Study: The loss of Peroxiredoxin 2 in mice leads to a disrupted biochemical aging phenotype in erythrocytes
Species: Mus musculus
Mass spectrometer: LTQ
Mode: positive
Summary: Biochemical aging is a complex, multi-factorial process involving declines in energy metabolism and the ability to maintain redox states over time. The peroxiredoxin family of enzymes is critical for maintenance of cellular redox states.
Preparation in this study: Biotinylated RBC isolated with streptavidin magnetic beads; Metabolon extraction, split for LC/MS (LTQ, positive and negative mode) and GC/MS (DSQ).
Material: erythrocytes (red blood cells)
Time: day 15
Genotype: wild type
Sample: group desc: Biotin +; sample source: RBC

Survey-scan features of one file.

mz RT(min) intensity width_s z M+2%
150.9 0.53 1.5e5 4 - -
105.0 0.54 1.0e5 4 - -
137.0 0.54 7.8e4 9 - -
147.2 0.57 1.9e5 2 1 -
133.1 0.57 7.6e4 3 1 -
146.2 0.58 1.1e5 5 - -
123.0 0.64 7.1e5 4 - -
258.9 0.64 3.8e5 4 1 17
274.8 0.64 3.4e5 3 1 20
242.9 0.64 2.4e5 4 1 -
410.7 0.64 2.4e5 4 - -
494.6 0.64 2.1e5 4 1 -
478.7 0.64 2.0e5 4 1 26
358.7 0.64 1.8e5 3 1 -
562.5 0.64 1.7e5 3 1 -
426.7 0.64 1.7e5 3 1 -
630.5 0.64 1.6e5 3 1 -
646.5 0.64 1.4e5 3 1 -
510.6 0.64 1.4e5 3 1 -
714.5 0.64 1.3e5 3 1 -
462.7 0.64 1.2e5 4 1 -
614.5 0.64 1.0e5 4 - -
125.0 0.64 1.0e5 4 1 -
782.4 0.64 9.8e4 3 1 -
290.8 0.64 9.7e4 3 1 -
662.4 0.64 9.0e4 3 1 -
730.4 0.64 8.4e4 3 1 -
682.6 0.64 7.3e4 4 1 29
107.0 0.64 9.1e5 4 1 9
190.8 0.64 7.8e5 3 1 15
168.8 0.64 4.8e5 3 - -
342.7 0.64 3.5e5 3 1 23
326.7 0.64 3.1e5 4 1 16
206.9 0.64 2.8e5 3 - -
152.9 0.64 2.5e5 3 1 10
578.5 0.64 1.6e5 3 1 -
310.8 0.64 1.5e5 4 1 14
227.0 0.64 1.5e5 4 - -
546.6 0.64 1.5e5 4 1 -
159.0 0.64 1.3e5 5 - -
698.5 0.64 1.1e5 4 1 -
209.0 0.64 8.8e4 3 - -
189.2 0.65 1.1e6 2 - -
175.0 0.65 5.3e5 4 1 8
236.1 0.65 2.2e5 2 1 18
104.1 0.65 1.1e6 1 1 -
198.1 0.65 1.0e5 1 - -
246.2 0.65 7.5e4 1 1 -
147.1 0.66 3.4e6 1 1 1
134.1 0.66 1.9e5 1 - -
185.0 0.66 1.4e5 1 - -
133.1 0.66 9.3e4 1 - -
216.1 0.67 8.2e4 2 - -
226.1 0.67 3.5e5 2 - -
210.1 0.67 3.5e5 2 - -
99.2 0.67 8.2e4 4 - -
277.1 0.67 7.9e4 1 - -
383.7 0.67 7.8e4 1 1 -
285.9 0.68 1.7e6 2 1 3
258.1 0.68 8.9e5 2 1 -
397.0 0.68 1.1e5 3 1 -
162.1 0.68 9.8e4 2 - -
204.2 0.68 8.7e4 3 - -
339.1 0.68 2.1e5 2 1 6
374.8 0.68 2.0e5 2 1 6
356.1 0.68 1.7e5 2 - -
472.7 0.68 1.2e5 3 1 -
201.3 0.68 1.2e5 2 - -
220.0 0.68 7.9e4 3 - -
170.1 0.69 7.3e5 3 1 4
205.1 0.69 4.8e5 4 1 -
357.0 0.69 4.3e5 2 1 9
152.1 0.69 2.2e5 3 - -
285.1 0.69 2.0e5 3 - -
169.2 0.69 2.0e5 4 - -
338.3 0.69 8.4e4 3 - -
118.1 0.70 1.0e6 2 1 -
202.0 0.70 3.1e5 3 - -
176.1 0.70 2.0e5 2 1 -
187.9 0.70 1.0e5 3 - -
151.1 0.70 8.4e4 6 - -
374.0 0.70 8.2e4 3 - -
146.2 0.73 9.7e4 2 - -
132.1 0.73 5.5e5 2 - -
116.1 0.76 2.8e5 2 - -
230.1 0.80 5.3e5 3 1 6
457.1 0.80 2.1e5 3 1 -
335.0 0.83 8.4e4 2 - -
306.1 0.89 1.3e5 2 1 5
160.1 0.90 5.4e5 2 1 -
276.1 0.93 1.4e5 2 1 -
219.1 1.00 8.2e4 2 1 -
118.1 1.01 1.8e5 2 - -
204.1 1.06 1.1e6 2 1 2
170.1 1.09 9.0e6 2 1 1
338.8 1.09 3.8e5 2 1 4
348.1 1.11 4.7e5 2 1 3
153.1 1.13 3.2e7 2 1 5
304.7 1.13 8.7e5 2 1 10
338.0 1.13 3.5e5 2 1 12
